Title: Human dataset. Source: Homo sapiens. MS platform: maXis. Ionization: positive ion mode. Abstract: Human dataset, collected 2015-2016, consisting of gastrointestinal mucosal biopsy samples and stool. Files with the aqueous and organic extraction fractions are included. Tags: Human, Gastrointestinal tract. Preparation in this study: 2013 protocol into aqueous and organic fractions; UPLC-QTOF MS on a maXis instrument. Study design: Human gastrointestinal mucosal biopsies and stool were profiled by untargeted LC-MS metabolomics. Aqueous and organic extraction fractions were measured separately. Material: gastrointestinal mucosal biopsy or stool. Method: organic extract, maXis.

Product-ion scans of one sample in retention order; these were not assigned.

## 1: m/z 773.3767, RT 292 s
175.0134 [10]
231.0767 [5]
275.0676 [6]
331.1300 [100]
332.1336 [17]
333.1371 [3]
387.1922 [64]
388.1944 [14]

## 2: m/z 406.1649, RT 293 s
101.0590 [6]
125.0012 [6]
136.9343 [6]
147.1125 [7]
162.0297 [6]
164.0806 [7]
175.0146 [95]
176.0155 [6]
176.0524 [8]
203.1063 [7]
217.1251 [8]
224.9415 [6]
227.0488 [11]
229.0805 [8]
231.0765 [25]
243.0794 [11]
244.0846 [6]
245.0452 [6]
245.0794 [7]
251.0969 [6]
254.9936 [6]
259.1740 [12]
261.1587 [8]
273.0843 [6]
275.0660 [41]
276.0692 [19]
293.1815 [6]
307.1959 [7]
314.1223 [6]
319.1911 [6]
322.8919 [6]
323.2258 [7]
331.1303 [100]
332.1350 [22]
361.1038 [6]
387.1892 [26]

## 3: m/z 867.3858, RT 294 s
129.1058 [3]
437.1909 [32]
437.2530 [3]
438.1957 [8]
448.5351 [3]
453.1667 [100]
454.1671 [23]
454.9569 [3]
455.1654 [7]
456.1718 [3]

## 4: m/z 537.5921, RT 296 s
95.1045 [30]
104.0564 [28]
107.0832 [25]
119.0843 [71]
120.0866 [26]
121.0897 [27]
124.0875 [29]
124.9918 [27]
127.0744 [30]
135.0768 [46]
136.9894 [50]
140.9668 [30]
144.0253 [27]
149.9974 [27]
154.0437 [25]
159.0000 [29]
161.0959 [25]
163.1474 [26]
178.0599 [27]
193.0054 [35]
233.0461 [32]
233.0710 [63]
235.0685 [27]
249.0034 [29]
256.9483 [29]
259.0012 [30]
259.0659 [26]
279.1869 [39]
289.0791 [26]
301.1049 [26]
331.9495 [37]
365.2748 [27]
366.1183 [25]
434.0501 [29]
438.1920 [100]
453.1550 [52]

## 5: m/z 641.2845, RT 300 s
110.9727 [16]
119.0844 [51]
135.0777 [13]
157.0310 [13]
166.0365 [42]
175.0422 [21]
184.0715 [15]
185.0119 [14]
221.0617 [11]
227.1223 [12]
229.1496 [12]
233.0734 [100]
236.2021 [12]
242.0786 [21]
245.0882 [16]
264.0739 [12]
270.9827 [11]
281.1334 [11]
286.0959 [12]
294.1160 [11]
300.1112 [90]
302.1095 [13]
303.0915 [11]
367.1490 [27]
367.6520 [19]
368.1518 [15]
378.1393 [14]
434.1813 [21]
437.1889 [27]
438.1955 [14]
450.3220 [14]
453.1576 [16]
472.1804 [11]
507.6744 [14]
525.1829 [24]
602.0185 [15]

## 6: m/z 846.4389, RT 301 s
111.0446 [3]
119.0844 [59]
120.0890 [11]
135.0799 [23]
136.0838 [3]
147.0648 [7]
233.0757 [8]
281.1368 [20]
282.1411 [4]
295.1115 [5]
300.1113 [8]
367.1443 [4]
415.2111 [40]
415.2625 [3]
416.2113 [14]
434.1807 [3]
437.1921 [100]
438.1897 [9]
622.0267 [4]

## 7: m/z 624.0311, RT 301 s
477.9881 [6]
540.0037 [12]
558.0152 [4]
622.0284 [100]

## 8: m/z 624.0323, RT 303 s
393.9702 [4]
413.9763 [3]
455.9858 [3]
475.9918 [3]
477.9878 [7]
540.0045 [13]
558.0154 [4]
622.0284 [100]

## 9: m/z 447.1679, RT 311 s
115.0573 [8]
123.0465 [9]
133.0637 [8]
140.1161 [8]
141.0711 [10]
141.1297 [8]
147.1143 [11]
149.0369 [10]
149.0582 [8]
151.9979 [11]
161.0381 [13]
170.0980 [9]
184.1644 [11]
211.0493 [10]
221.1179 [9]
227.1380 [9]
228.0482 [9]
231.0704 [10]
239.0426 [8]
243.0484 [9]
254.9759 [10]
256.1046 [8]
259.0140 [18]
263.0960 [9]
270.9172 [9]
283.8643 [10]
295.0842 [9]
300.1089 [9]
313.1988 [9]
335.0481 [13]
336.0468 [13]
359.1422 [10]
391.1071 [100]
392.1128 [13]
402.2931 [8]
431.2592 [9]

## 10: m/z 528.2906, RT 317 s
109.1004 [17]
110.1032 [8]
116.0475 [8]
119.0840 [6]
129.0554 [27]
142.0250 [6]
143.0680 [11]
155.1067 [29]
157.0845 [29]
168.1717 [7]
171.0991 [18]
173.1163 [10]
180.1383 [32]
185.1143 [20]
197.0444 [6]
198.1486 [11]
199.1312 [6]
200.1378 [10]
214.1517 [6]
216.0583 [6]
228.1689 [8]
229.1423 [100]
230.1440 [8]
245.1388 [13]
254.1738 [9]
257.1767 [7]
266.1505 [15]
267.1579 [9]
296.1325 [6]
334.1387 [6]
334.8381 [5]
352.1546 [10]
352.1994 [6]
353.1434 [6]
387.2752 [11]
471.3104 [5]

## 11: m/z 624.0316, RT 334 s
393.9681 [4]
477.9886 [5]
540.0048 [10]
558.0153 [5]
622.0284 [100]

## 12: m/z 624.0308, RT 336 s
393.9692 [3]
475.9922 [3]
477.9882 [5]
540.0048 [12]
558.0146 [4]
622.0286 [100]

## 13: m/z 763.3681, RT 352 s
184.0727 [51]
393.1784 [100]
394.1817 [17]
395.1821 [4]
760.5787 [3]

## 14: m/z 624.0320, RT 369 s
477.9882 [5]
540.0044 [12]
558.0139 [4]
622.0287 [100]

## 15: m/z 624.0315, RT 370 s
393.9696 [3]
455.9850 [3]
475.9907 [4]
477.9878 [5]
540.0046 [13]
558.0146 [5]
622.0283 [100]

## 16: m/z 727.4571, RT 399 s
109.1002 [2]
111.1172 [2]
149.1296 [3]
154.9382 [2]
155.0149 [2]
157.0509 [2]
178.0520 [2]
184.0721 [7]
195.0072 [2]
203.1799 [2]
206.0517 [2]
213.0350 [2]
213.2643 [2]
228.0979 [2]
247.1999 [3]
270.1718 [2]
274.0969 [2]
288.1471 [2]
293.1302 [2]
299.1833 [2]
337.2726 [10]
339.2870 [4]
377.3434 [2]
404.8087 [3]
419.1839 [2]
419.2694 [2]
453.3515 [2]
468.1224 [2]
481.9861 [2]
494.0088 [2]
506.3406 [2]
533.0471 [2]
602.2888 [2]
604.1196 [2]
646.3671 [2]
727.4570 [100]

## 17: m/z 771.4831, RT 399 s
118.1439 [3]
133.0876 [4]
147.0999 [2]
177.0931 [2]
177.1433 [3]
182.0850 [2]
184.0719 [25]
185.0744 [6]
198.1227 [2]
206.9915 [2]
218.0838 [2]
245.0170 [2]
246.1322 [2]
247.2046 [2]
257.0407 [2]
263.0476 [2]
291.2299 [4]
304.0508 [3]
312.1524 [3]
345.2026 [2]
373.1809 [2]
446.6680 [3]
462.2574 [2]
478.3360 [2]
483.4928 [2]
505.7950 [3]
509.3712 [4]
515.2988 [2]
524.7180 [2]
538.3517 [2]
554.2734 [2]
555.9454 [2]
629.5356 [3]
655.9385 [2]
769.3870 [2]
771.4833 [100]

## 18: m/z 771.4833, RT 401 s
98.9836 [2]
121.0722 [2]
133.1002 [2]
147.0807 [2]
148.0949 [2]
184.0730 [14]
185.0756 [3]
195.0017 [2]
207.9966 [2]
221.1534 [2]
223.1266 [2]
227.0722 [2]
245.1074 [2]
274.7127 [2]
321.1402 [2]
337.1766 [2]
357.1823 [2]
392.2262 [2]
405.1754 [2]
435.2314 [2]
454.2240 [2]
462.1551 [2]
465.2069 [2]
470.1160 [2]
478.3253 [2]
557.9769 [2]
564.2960 [2]
609.2019 [2]
617.0327 [2]
630.5513 [2]
631.5598 [2]
672.7435 [2]
674.1620 [2]
748.9587 [2]
765.6921 [2]
771.4844 [100]

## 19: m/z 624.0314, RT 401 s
393.9696 [4]
475.9916 [3]
477.9874 [6]
540.0048 [13]
558.0149 [5]
622.0286 [100]

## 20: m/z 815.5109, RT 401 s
86.8976 [5]
109.1023 [4]
120.0747 [4]
125.0002 [5]
129.0969 [4]
136.0774 [5]
145.0994 [5]
166.0582 [5]
184.0722 [98]
185.0719 [12]
186.0630 [5]
186.0874 [4]
236.9543 [4]
254.1520 [4]
306.1617 [4]
307.2899 [4]
387.1017 [4]
411.0478 [5]
419.1805 [7]
427.8030 [4]
441.1733 [5]
459.1814 [4]
475.0811 [4]
524.1993 [6]
538.6010 [4]
577.5233 [5]
629.5496 [7]
631.5860 [6]
632.5744 [4]
635.7029 [6]
653.0504 [6]
662.6915 [5]
670.9093 [5]
699.1897 [5]
738.8421 [4]
815.5115 [100]

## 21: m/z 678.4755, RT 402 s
120.1052 [20]
121.0624 [25]
121.1422 [19]
124.0496 [15]
133.0833 [86]
146.1059 [18]
147.0760 [18]
165.0885 [49]
167.1143 [15]
176.0920 [16]
177.1103 [24]
184.0714 [95]
185.0755 [20]
217.1544 [15]
221.1367 [41]
247.2047 [99]
248.2071 [20]
259.2188 [21]
273.2176 [17]
290.2633 [16]
291.2282 [100]
292.2358 [25]
314.2703 [17]
318.2556 [26]
333.1662 [17]
335.1247 [16]
369.0568 [16]
458.7385 [16]
519.8167 [16]
533.9471 [15]
535.3098 [22]
546.6532 [18]
579.9528 [16]
661.4534 [29]
662.4592 [19]
678.4756 [36]

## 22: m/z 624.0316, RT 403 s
393.9693 [3]
477.9873 [5]
540.0051 [11]
558.0152 [4]
622.0289 [100]

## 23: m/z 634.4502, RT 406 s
87.0459 [6]
121.0629 [34]
133.0851 [27]
147.0798 [19]
149.0932 [9]
165.0880 [12]
167.1093 [6]
177.1124 [27]
178.1368 [6]
178.8379 [6]
184.0722 [35]
185.0772 [6]
191.1054 [7]
193.1248 [9]
209.1158 [11]
221.1438 [6]
222.1431 [5]
245.9763 [6]
247.2044 [63]
248.2094 [15]
265.1609 [6]
266.1691 [6]
273.2176 [10]
289.2552 [6]
291.2303 [100]
291.2766 [6]
292.2334 [9]
297.1581 [6]
322.0170 [6]
335.1187 [14]
335.2564 [12]
380.1287 [5]
491.2809 [7]
617.4286 [18]
618.4307 [6]
634.4532 [22]

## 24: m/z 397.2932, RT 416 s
58.9249 [19]
91.0521 [14]
98.9638 [14]
98.9788 [19]
106.9351 [15]
115.9601 [15]
119.0499 [16]
121.0650 [100]
122.0690 [15]
126.0993 [14]
132.9741 [15]
133.0625 [24]
133.0842 [15]
135.0805 [32]
136.1168 [15]
146.1035 [22]
149.1320 [15]
163.1128 [14]
165.0919 [66]
170.9910 [20]
177.1087 [26]
183.1004 [14]
184.0773 [30]
186.9988 [14]
189.0083 [17]
209.1172 [36]
247.2023 [34]
247.9373 [18]
266.9566 [18]
315.1554 [17]
321.2100 [37]
336.9505 [14]
337.2076 [20]
339.2223 [35]
354.1944 [15]
357.1710 [15]

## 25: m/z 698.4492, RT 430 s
95.0890 [8]
111.1194 [8]
121.1007 [7]
125.0768 [7]
146.9820 [19]
184.0722 [100]
185.0809 [8]
207.8075 [6]
208.1486 [7]
222.0854 [9]
223.1682 [7]
227.7644 [6]
229.1076 [7]
275.9166 [7]
295.2015 [10]
325.1387 [6]
339.2115 [14]
339.2870 [9]
367.1576 [7]
389.2361 [6]
419.1801 [8]
426.2216 [7]
458.2958 [7]
478.3292 [7]
481.4017 [6]
490.0803 [7]
499.6804 [6]
513.3541 [28]
514.3563 [8]
606.4282 [7]
620.4296 [7]
638.3871 [7]
664.4590 [8]
665.4435 [8]
696.4146 [11]
698.4459 [22]

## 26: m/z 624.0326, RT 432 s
393.9694 [3]
455.9861 [3]
475.9923 [3]
477.9878 [6]
540.0047 [14]
558.0141 [4]
622.0288 [100]

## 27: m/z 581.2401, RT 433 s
147.1153 [7]
147.1530 [7]
159.0827 [9]
159.1179 [5]
184.0781 [12]
217.1537 [5]
218.1535 [5]
219.1734 [6]
221.0499 [5]
231.0752 [18]
239.0458 [12]
254.9861 [9]
260.1605 [10]
262.1747 [5]
266.2847 [5]
278.0967 [5]
282.8171 [5]
301.1379 [11]
313.1179 [6]
321.2486 [5]
322.2418 [6]
337.2057 [5]
345.9491 [7]
346.1719 [15]
347.1481 [5]
393.0845 [65]
394.0895 [6]
395.0459 [6]
445.7905 [6]
462.3003 [5]
489.3983 [5]
501.3604 [7]
525.1776 [51]
526.1808 [11]
542.2191 [5]
581.2395 [100]

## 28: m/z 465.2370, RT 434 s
105.9753 [2]
123.0840 [2]
135.0775 [2]
136.9274 [3]
141.0872 [4]
159.0652 [2]
161.0937 [6]
164.0628 [3]
166.9987 [3]
169.9950 [2]
172.0558 [3]
184.0707 [7]
189.1669 [3]
203.0083 [6]
221.0795 [2]
262.1490 [3]
281.1349 [3]
295.0034 [2]
305.1368 [3]
308.0015 [2]
309.1212 [8]
311.1980 [2]
318.8290 [3]
321.0334 [2]
323.2179 [2]
331.2135 [2]
353.1098 [4]
379.1625 [3]
409.1723 [19]
410.1735 [6]
417.9235 [2]
437.1660 [3]
444.2181 [3]
463.2982 [3]
463.4065 [2]
465.2361 [100]

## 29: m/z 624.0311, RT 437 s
393.9682 [3]
455.9871 [3]
475.9935 [4]
477.9886 [6]
540.0046 [14]
558.0139 [5]
622.0291 [100]
624.0319 [3]

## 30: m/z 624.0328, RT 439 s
393.9699 [3]
477.9875 [5]
540.0046 [12]
558.0159 [4]
622.0287 [100]

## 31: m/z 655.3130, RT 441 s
104.1050 [15]
119.0811 [9]
133.1046 [10]
175.0122 [25]
181.0241 [39]
184.0734 [59]
185.0727 [24]
195.9160 [9]
211.1042 [11]
227.0464 [26]
231.0724 [15]
239.0446 [11]
250.9331 [9]
251.1535 [10]
260.9948 [9]
283.1051 [27]
313.1204 [47]
314.1222 [14]
331.1358 [15]
332.1329 [9]
353.0322 [9]
353.2261 [13]
369.1832 [49]
370.1928 [15]
411.0920 [10]
467.3715 [15]
487.1301 [24]
524.7000 [9]
543.1905 [100]
543.2451 [11]
544.1912 [31]
599.2537 [95]
600.2523 [20]
601.2518 [13]
653.4176 [19]
655.3098 [73]

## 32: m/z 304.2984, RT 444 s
75.9842 [10]
95.0793 [8]
105.0680 [10]
111.0439 [9]
119.0835 [8]
123.0840 [8]
133.0635 [7]
133.1004 [9]
133.9846 [10]
135.1131 [8]
147.1149 [9]
147.1385 [10]
149.0762 [8]
150.0583 [8]
157.1023 [14]
159.1134 [13]
161.0998 [9]
161.1326 [8]
163.1499 [9]
171.1210 [8]
173.1299 [14]
185.1343 [10]
187.0729 [9]
194.9517 [9]
199.1461 [8]
200.1116 [8]
201.1627 [20]
202.1700 [8]
235.8753 [11]
238.8490 [8]
238.8828 [8]
245.8797 [7]
269.2243 [11]
287.2330 [7]
291.3038 [9]
304.2991 [100]

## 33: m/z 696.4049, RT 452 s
106.0469 [6]
125.0943 [20]
137.1306 [8]
140.0667 [5]
143.1032 [21]
153.0905 [6]
155.0054 [13]
171.1012 [24]
173.0324 [5]
184.0722 [28]
186.0792 [6]
189.1153 [6]
194.1140 [9]
196.1358 [9]
227.1243 [14]
227.1620 [5]
240.1203 [5]
245.1363 [19]
246.1434 [7]
251.2670 [6]
258.1311 [15]
320.1400 [5]
341.3030 [12]
357.2462 [5]
360.1261 [5]
361.2600 [10]
393.2307 [6]
412.1366 [5]
421.2669 [6]
511.3980 [100]
511.4817 [6]
512.4013 [31]
526.3191 [6]
552.5154 [6]
565.2057 [9]
621.2845 [7]

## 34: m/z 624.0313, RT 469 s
393.9684 [3]
455.9859 [3]
475.9915 [4]
477.9871 [5]
540.0046 [13]
558.0146 [4]
622.0285 [100]

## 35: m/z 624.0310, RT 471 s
393.9699 [4]
475.9925 [3]
477.9883 [5]
540.0044 [12]
558.0157 [4]
622.0284 [100]

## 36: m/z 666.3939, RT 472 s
96.0919 [7]
111.1194 [7]
133.0659 [7]
141.0846 [17]
165.0880 [7]
167.1530 [8]
184.0730 [100]
185.1017 [7]
191.0004 [8]
227.1202 [7]
257.1397 [9]
264.8401 [8]
301.2121 [7]
342.3061 [7]
360.0735 [8]
364.1776 [8]
373.9265 [7]
395.1173 [7]
415.2429 [8]
441.7248 [8]
481.3190 [8]
481.3872 [59]
482.3883 [17]
483.3929 [15]
496.3339 [7]
507.1509 [8]
507.9301 [7]
522.4088 [8]
597.2289 [10]
612.2460 [11]
613.2466 [8]
613.3796 [7]
622.0300 [50]
623.0312 [9]
653.3104 [10]
664.4463 [17]

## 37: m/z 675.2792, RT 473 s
124.9977 [6]
146.9795 [5]
161.1327 [7]
166.0625 [7]
178.0600 [5]
179.1023 [5]
184.0724 [100]
185.0737 [10]
203.1035 [6]
203.1432 [6]
295.0889 [5]
308.1827 [6]
313.2736 [11]
343.2143 [11]
352.1943 [6]
365.1760 [6]
367.0968 [5]
391.1641 [5]
395.2872 [6]
407.4008 [5]
433.2060 [5]
451.0186 [5]
479.3353 [5]
482.9775 [6]
489.7546 [7]
537.5222 [5]
593.2449 [5]
599.2539 [7]
609.1334 [6]
613.3893 [6]
634.6561 [6]
637.3180 [6]
672.4069 [6]
673.3481 [6]
673.4347 [7]
675.2795 [94]

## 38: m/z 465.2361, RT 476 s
97.0667 [8]
119.0922 [6]
120.9804 [6]
125.9766 [6]
133.1003 [6]
139.0007 [6]
155.1512 [6]
162.9420 [6]
165.0931 [7]
181.0525 [8]
194.8741 [7]
208.9324 [7]
233.1814 [6]
235.0885 [6]
236.9146 [7]
238.0603 [6]
239.1042 [7]
239.1332 [6]
251.0873 [7]
256.9262 [9]
267.1595 [11]
268.1924 [6]
275.0062 [6]
276.9942 [7]
285.1722 [6]
298.9807 [6]
303.1852 [7]
309.1194 [23]
316.1515 [8]
323.1026 [7]
330.2087 [7]
362.3402 [7]
365.0355 [6]
409.1706 [15]
412.1409 [8]
465.2366 [100]

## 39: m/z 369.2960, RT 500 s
102.9765 [7]
105.0280 [8]
107.0833 [7]
109.1003 [9]
120.0901 [8]
120.9761 [8]
124.0852 [8]
141.9339 [8]
147.0518 [10]
147.1121 [8]
148.0805 [10]
155.0375 [9]
165.1289 [8]
167.0091 [8]
167.0400 [7]
174.9992 [8]
204.9350 [9]
206.0434 [12]
209.0474 [9]
209.9594 [7]
229.0205 [8]
233.0450 [10]
234.1174 [7]
239.0612 [9]
239.8426 [8]
272.0672 [8]
272.9316 [8]
280.2359 [7]
280.9651 [8]
295.1779 [8]
299.1940 [8]
309.1503 [8]
309.1957 [9]
317.1880 [8]
327.2208 [14]
369.2963 [100]

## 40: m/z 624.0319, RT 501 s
393.9688 [3]
455.9859 [3]
475.9917 [3]
477.9885 [5]
540.0044 [14]
558.0145 [5]
622.0287 [100]
624.0333 [3]
